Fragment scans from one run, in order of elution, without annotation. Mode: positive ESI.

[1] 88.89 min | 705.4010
{184.075 31, 259.014 690, 363.275 15, 443.340 21, 453.360 16, 469.388 999, 470.209 38, 501.336 18, 515.367 26, 517.504 23, 531.635 16, 557.459 16, 559.487 36, 564.494 16, 575.462 25, 579.495 89, 589.351 15, 605.483 16, 615.523 16, 617.635 43, 631.514 39, 645.511 142, 646.469 17, 647.542 65, 669.566 19, 686.715 52, 687.712 156, 688.710 25}

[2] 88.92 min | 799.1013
{184.095 96, 419.352 72, 524.630 97, 543.572 81, 552.637 74, 593.564 109, 605.219 116, 611.497 107, 628.644 93, 637.369 99, 651.425 73, 655.359 96, 699.201 76, 711.039 150, 711.755 113, 736.880 123, 738.082 134, 739.510 999, 740.624 370, 752.480 81, 754.644 114, 755.805 245, 756.723 107, 762.925 73, 763.948 160, 780.737 523, 781.730 970, 782.732 90}

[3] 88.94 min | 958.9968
{440.345 103, 544.849 109, 593.498 106, 597.532 93, 660.542 97, 692.770 119, 703.534 94, 742.510 112, 744.732 94, 749.589 104, 753.996 166, 771.825 168, 772.958 106, 811.936 116, 828.259 93, 870.828 144, 873.707 97, 874.469 126, 897.074 119, 898.731 459, 899.761 206, 901.075 416, 901.810 144, 910.891 109, 922.936 98, 930.671 103, 941.020 999, 941.854 523}

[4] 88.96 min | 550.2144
{221.055 481, 270.225 137, 295.060 217, 350.378 124, 355.166 32, 369.113 444, 442.452 45, 443.097 324, 461.333 30, 462.424 38, 487.524 35, 489.449 60, 490.476 83, 492.468 55, 505.493 34, 514.653 34, 517.263 57, 531.526 244, 532.637 663, 533.282 999, 541.291 99, 542.002 47}

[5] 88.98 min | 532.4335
{260.953 40, 311.095 38, 358.298 37, 402.307 44, 415.354 57, 430.315 32, 433.402 192, 444.339 50, 445.364 33, 446.972 84, 451.554 31, 454.774 41, 458.405 82, 460.476 38, 470.300 39, 472.278 161, 473.232 71, 474.344 145, 475.290 62, 487.303 80, 488.289 50, 489.447 31, 491.283 39, 496.485 42, 497.439 68, 513.470 34, 514.393 566, 515.375 999}

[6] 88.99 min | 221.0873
{90.952 7, 102.952 12, 104.968 35, 116.968 21, 118.983 330, 132.999 20, 136.994 11, 160.926 16, 161.030 286, 179.040 85, 221.087 999}

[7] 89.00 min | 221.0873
{109.132 60, 111.110 26, 118.918 18, 123.094 77, 125.024 20, 133.169 29, 135.106 43, 137.051 46, 138.160 19, 139.113 50, 150.081 24, 153.184 19, 157.974 21, 159.145 28, 161.078 224, 161.995 43, 163.113 255, 163.903 20, 165.074 188, 175.116 82, 177.003 63, 179.124 114, 180.015 17, 185.076 31, 191.106 66, 193.141 49, 203.102 999, 204.054 108}

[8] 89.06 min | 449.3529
{85.106 251, 86.113 127, 100.110 115, 141.048 818, 142.087 578, 143.086 145, 149.062 55, 151.074 57, 277.247 71, 289.142 451, 290.154 777, 291.174 999, 307.257 117, 308.189 231, 309.260 390, 319.299 50, 335.294 61, 349.336 59, 361.341 119, 375.416 68, 387.427 58, 389.288 350, 391.134 214, 405.255 56, 413.505 84, 431.340 931, 432.254 188, 433.138 210}

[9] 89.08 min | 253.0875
{95.085 25, 100.112 44, 108.926 443, 109.101 26, 113.059 12, 116.968 57, 123.080 25, 123.116 20, 126.937 119, 132.962 177, 149.132 30, 150.954 13, 150.973 43, 168.983 999, 175.147 13, 177.127 23, 179.067 44, 193.019 17, 193.122 15, 195.035 38, 195.099 35, 197.116 20, 211.030 255, 211.152 26, 217.158 28, 235.129 23, 235.166 42, 235.202 15}

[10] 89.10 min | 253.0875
{100.122 29, 111.153 26, 115.118 13, 123.125 41, 125.050 16, 127.015 10, 135.109 10, 139.128 17, 151.105 31, 155.078 20, 165.119 26, 168.945 70, 175.035 48, 177.055 16, 179.074 57, 181.203 11, 183.156 18, 192.984 141, 194.049 21, 195.098 168, 197.094 44, 207.134 57, 211.028 999, 217.165 89, 225.110 16, 234.296 13, 235.160 566, 236.150 28}

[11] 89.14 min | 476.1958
{99.128 16, 169.164 14, 221.159 57, 290.043 18, 295.231 53, 304.304 18, 346.267 16, 363.225 17, 364.254 14, 369.150 298, 388.338 30, 391.278 31, 402.406 14, 413.425 18, 416.467 43, 418.332 24, 419.317 33, 420.309 88, 430.320 14, 431.350 34, 432.380 23, 440.256 20, 441.440 35, 443.245 44, 457.477 67, 458.459 300, 459.208 999, 460.165 15}

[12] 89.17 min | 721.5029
{92.967 55, 104.135 62, 106.850 59, 116.063 63, 119.035 52, 143.156 59, 167.860 69, 181.082 99, 184.072 999, 185.077 96, 211.242 66, 230.033 61, 231.938 65, 255.119 107, 285.777 69, 296.714 52, 383.191 71, 411.756 59, 465.709 77, 511.774 77, 549.296 57, 574.400 67, 612.193 70, 669.680 61}

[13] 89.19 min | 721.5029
{184.054 219, 387.276 96, 469.483 128, 475.407 125, 477.442 124, 485.382 127, 503.363 98, 515.239 201, 517.362 266, 531.411 137, 533.493 202, 573.551 102, 575.688 107, 578.639 126, 589.515 170, 591.394 190, 597.439 111, 601.654 98, 623.613 386, 633.549 282, 647.469 303, 661.518 816, 663.442 317, 675.515 100, 685.773 221, 702.955 466, 703.674 999, 704.498 320}

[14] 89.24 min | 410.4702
{122.980 76, 193.197 65, 209.178 81, 216.939 999, 221.214 69, 222.091 88, 223.152 50, 278.203 56, 280.193 87, 311.285 48, 323.171 60, 324.878 55, 329.193 62, 336.140 75, 347.207 60, 350.212 270, 351.244 168, 352.210 112, 353.204 75, 364.390 67, 365.300 109, 369.184 69, 375.248 119, 392.296 987, 393.243 589}

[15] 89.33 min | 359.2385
{121.148 61, 123.110 157, 165.134 77, 179.139 68, 185.200 61, 197.179 173, 211.145 253, 213.109 86, 233.145 108, 237.203 81, 255.140 190, 257.175 82, 261.190 86, 267.171 164, 269.279 74, 271.150 360, 285.171 229, 287.346 94, 298.287 64, 299.148 526, 301.180 152, 303.251 131, 313.291 141, 314.284 208, 317.031 194, 323.202 184, 341.260 999, 342.276 334}

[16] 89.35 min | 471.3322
{195.122 99, 209.124 230, 223.192 104, 235.193 88, 237.156 157, 251.134 118, 270.278 215, 271.294 320, 281.200 124, 283.113 204, 297.285 100, 309.257 137, 311.284 125, 323.251 137, 329.059 128, 330.245 160, 331.213 124, 339.320 155, 341.244 138, 383.269 258, 397.315 191, 408.374 113, 411.310 394, 413.264 392, 429.248 94, 435.315 131, 453.405 999, 454.443 285}

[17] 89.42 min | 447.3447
{85.119 159, 99.085 151, 141.121 667, 148.967 57, 166.999 14, 287.276 15, 289.124 999, 307.199 293, 429.336 16, 431.199 42}

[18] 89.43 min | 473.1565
{100.112 38, 103.075 196, 115.157 28, 116.968 166, 123.041 87, 137.057 67, 181.082 45, 193.082 34, 195.035 999, 195.096 63, 197.078 50, 209.078 70, 211.093 37, 237.082 349, 237.144 36, 253.106 30, 253.140 37, 255.119 85, 267.119 157, 269.132 38, 281.137 64, 296.941 176, 313.166 30, 325.160 100, 341.155 85, 361.155 100, 399.199 67, 417.218 168}

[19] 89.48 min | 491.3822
{255.105 54, 329.206 111, 333.205 63, 347.276 44, 361.281 64, 375.150 53, 377.185 81, 391.367 65, 392.382 87, 403.305 265, 409.065 44, 417.341 130, 428.298 48, 429.346 66, 430.696 49, 431.335 445, 433.289 189, 434.384 48, 435.299 73, 445.328 58, 446.338 64, 447.331 45, 450.035 112, 455.296 191, 456.282 46, 473.332 999, 474.330 116, 482.979 112}

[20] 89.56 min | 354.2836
{103.079 999, 175.076 693, 266.928 19, 294.155 15, 336.123 71, 337.219 328}

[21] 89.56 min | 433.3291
{98.984 999, 123.041 14, 123.116 12, 149.023 364, 151.147 12, 167.034 12, 208.952 141, 210.949 164, 212.946 16, 238.999 37, 320.918 14, 322.917 11, 345.285 13, 363.767 10}

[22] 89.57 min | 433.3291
{85.088 340, 99.078 135, 127.051 513, 141.076 594, 148.993 172, 166.949 31, 208.850 71, 210.929 59, 239.006 52, 269.109 30, 275.075 999, 287.129 24, 289.088 941, 293.114 249, 307.142 234, 318.893 92, 320.932 619, 321.893 50, 322.905 430, 342.993 24, 345.227 58, 373.183 75, 375.094 36, 387.380 19, 389.244 23, 414.375 37, 415.304 235, 416.281 72}

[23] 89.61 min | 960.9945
{434.183 86, 585.439 70, 642.781 76, 661.768 74, 733.540 105, 742.223 76, 747.733 58, 756.901 111, 767.175 124, 769.795 59, 772.906 62, 780.978 59, 799.786 110, 813.593 97, 828.809 135, 860.994 145, 873.665 135, 879.550 60, 887.965 65, 897.570 75, 900.832 411, 902.271 249, 903.137 423, 915.629 111, 918.881 61, 926.078 332, 943.010 736, 943.955 999}

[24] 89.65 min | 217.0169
{99.114 47, 101.074 46, 111.111 74, 114.069 71, 115.060 29, 120.111 28, 123.021 56, 129.013 87, 131.095 35, 133.141 32, 134.985 145, 143.077 37, 155.161 349, 157.040 873, 157.969 405, 159.082 169, 161.098 102, 171.092 157, 172.201 27, 173.051 765, 175.108 108, 176.021 627, 176.834 99, 183.057 41, 189.147 157, 189.882 25, 199.073 999, 200.139 216}

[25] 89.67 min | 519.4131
{239.089 72, 253.135 64, 255.098 125, 280.925 93, 295.230 54, 313.221 116, 327.120 70, 357.219 60, 371.216 74, 387.169 143, 389.327 79, 403.245 81, 431.245 92, 445.303 229, 457.523 98, 459.244 316, 460.534 86, 461.255 270, 473.527 88, 474.297 111, 483.273 70, 485.335 58, 487.376 54, 500.782 114, 501.462 999, 502.338 219, 503.084 103, 510.934 84}

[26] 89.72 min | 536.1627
{100.112 30, 109.101 11, 147.065 33, 149.044 724, 167.055 173, 221.083 128, 223.062 80, 225.042 84, 239.094 56, 281.050 756, 283.030 22, 285.009 10, 288.907 14, 299.060 999, 302.907 17, 306.920 12, 320.918 22, 326.964 75, 341.016 97, 344.975 371, 355.069 16, 358.841 18, 359.027 145, 399.004 10, 415.035 175, 417.856 61, 476.869 27}

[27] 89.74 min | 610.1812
{100.112 21, 109.101 10, 147.065 10, 149.044 154, 167.054 35, 221.083 261, 225.042 23, 239.094 127, 255.230 19, 266.998 34, 268.978 14, 281.050 144, 283.262 107, 285.008 299, 299.060 190, 311.293 12, 326.964 10, 339.037 11, 344.974 52, 355.068 999, 400.982 106, 415.034 98, 418.994 66, 489.051 12}

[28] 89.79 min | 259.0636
{106.979 38, 113.129 49, 140.001 35, 145.108 128, 149.068 98, 156.955 424, 159.070 59, 167.029 52, 175.050 117, 177.173 36, 179.087 60, 181.216 84, 184.195 36, 187.196 97, 189.198 82, 191.943 43, 198.214 87, 199.146 164, 199.988 106, 201.084 418, 213.152 150, 214.230 79, 217.008 999, 223.147 87, 225.242 37, 227.103 40, 241.097 467, 242.189 293}

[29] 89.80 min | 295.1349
{109.050 27, 123.045 51, 137.016 63, 149.082 72, 151.082 24, 159.085 32, 177.091 32, 179.030 68, 181.079 35, 193.122 42, 195.113 25, 203.105 25, 206.941 293, 209.066 39, 219.148 38, 221.063 46, 224.932 29, 235.085 150, 236.991 910, 237.947 51, 249.211 62, 253.141 85, 259.213 99, 263.227 25, 267.266 49, 276.143 29, 277.142 999, 278.178 56}

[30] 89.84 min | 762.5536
{100.112 999, 104.106 12, 124.999 50, 184.072 935, 185.076 45, 186.077 16, 439.201 33, 495.264 231, 551.325 121, 607.387 27}

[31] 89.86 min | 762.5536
{183.998 157, 283.031 15, 358.234 12, 433.261 11, 505.323 12, 506.559 17, 577.654 31, 607.472 95, 621.517 25, 645.723 15, 663.472 999, 664.452 34, 677.433 15, 688.452 26, 699.847 13, 702.711 66, 703.630 15, 704.712 40, 717.819 24, 719.593 16, 726.490 20, 727.650 16, 728.696 12, 743.680 32, 744.775 98, 745.720 29}

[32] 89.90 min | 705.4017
{123.041 81, 137.057 63, 177.888 26, 181.084 66, 184.072 299, 185.075 39, 195.099 41, 197.077 63, 217.018 39, 255.117 50, 258.130 28, 259.064 999, 271.976 31, 325.164 29, 343.253 28, 347.206 30, 357.433 28, 453.216 63, 459.841 30, 469.326 266, 493.210 34, 512.894 57, 536.762 32, 579.358 92}

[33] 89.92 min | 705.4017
{184.028 28, 239.092 17, 253.207 20, 259.024 632, 311.278 19, 391.253 20, 449.450 24, 457.275 23, 469.349 999, 470.060 60, 501.403 17, 517.372 19, 531.567 29, 533.308 23, 545.473 21, 559.402 29, 573.473 33, 575.473 43, 579.386 87, 617.284 64, 631.577 42, 645.512 117, 646.685 21, 647.572 25, 669.134 20, 686.708 32, 687.681 160, 688.615 27}

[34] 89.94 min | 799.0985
{184.054 167, 365.212 114, 526.156 131, 547.417 113, 595.528 128, 605.374 122, 627.617 115, 637.476 121, 645.724 116, 653.586 124, 655.553 121, 657.704 123, 658.797 150, 669.537 165, 711.711 223, 713.680 122, 714.546 141, 725.709 168, 737.608 217, 738.657 194, 739.650 999, 740.668 533, 741.715 221, 753.776 182, 755.668 371, 756.734 172, 780.842 720, 781.728 971}

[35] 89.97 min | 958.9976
{644.690 212, 656.672 253, 671.642 168, 685.327 183, 729.745 165, 743.347 236, 754.558 260, 764.478 161, 765.480 461, 772.778 164, 780.963 187, 787.417 251, 794.927 141, 796.614 132, 826.721 192, 838.785 145, 841.730 243, 856.851 148, 873.704 220, 885.704 143, 896.947 234, 898.850 730, 899.896 168, 900.925 549, 914.903 223, 922.977 289, 940.958 785, 941.781 999}

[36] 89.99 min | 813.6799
{184.003 999, 539.444 23, 606.591 27, 609.178 25, 627.747 24, 628.563 330, 629.692 29, 673.556 71, 674.507 30, 683.491 51, 701.427 25, 715.255 35, 725.690 76, 726.663 33, 728.588 51, 739.649 31, 752.017 35, 753.481 163, 754.660 137, 755.686 83, 756.665 90, 767.291 35, 769.703 39, 771.727 45, 777.717 27, 794.833 94, 795.798 426, 796.761 66}

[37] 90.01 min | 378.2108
{95.085 564, 100.112 571, 123.080 999, 145.008 460, 165.088 438, 282.125 448, 289.247 644, 297.721 438, 332.252 481, 360.261 938, 360.280 954}

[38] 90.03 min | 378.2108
{97.076 76, 99.111 122, 100.138 81, 113.064 113, 114.977 78, 122.992 180, 141.052 56, 151.056 63, 248.194 65, 278.162 67, 290.271 96, 291.240 59, 304.273 75, 306.077 67, 315.193 119, 317.146 84, 318.221 503, 319.182 217, 320.155 123, 321.178 124, 333.238 97, 334.277 70, 336.185 54, 343.229 81, 359.317 317, 360.252 999, 361.211 523, 362.088 85}

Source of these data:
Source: Mus musculus
Instrument: LTQ Orbitrap Velos Pro
Sample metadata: method: lipidomics LC-MS/MS positive mode, LTQ Orbitrap Velos Pro; time: 2 days; material: lung
Data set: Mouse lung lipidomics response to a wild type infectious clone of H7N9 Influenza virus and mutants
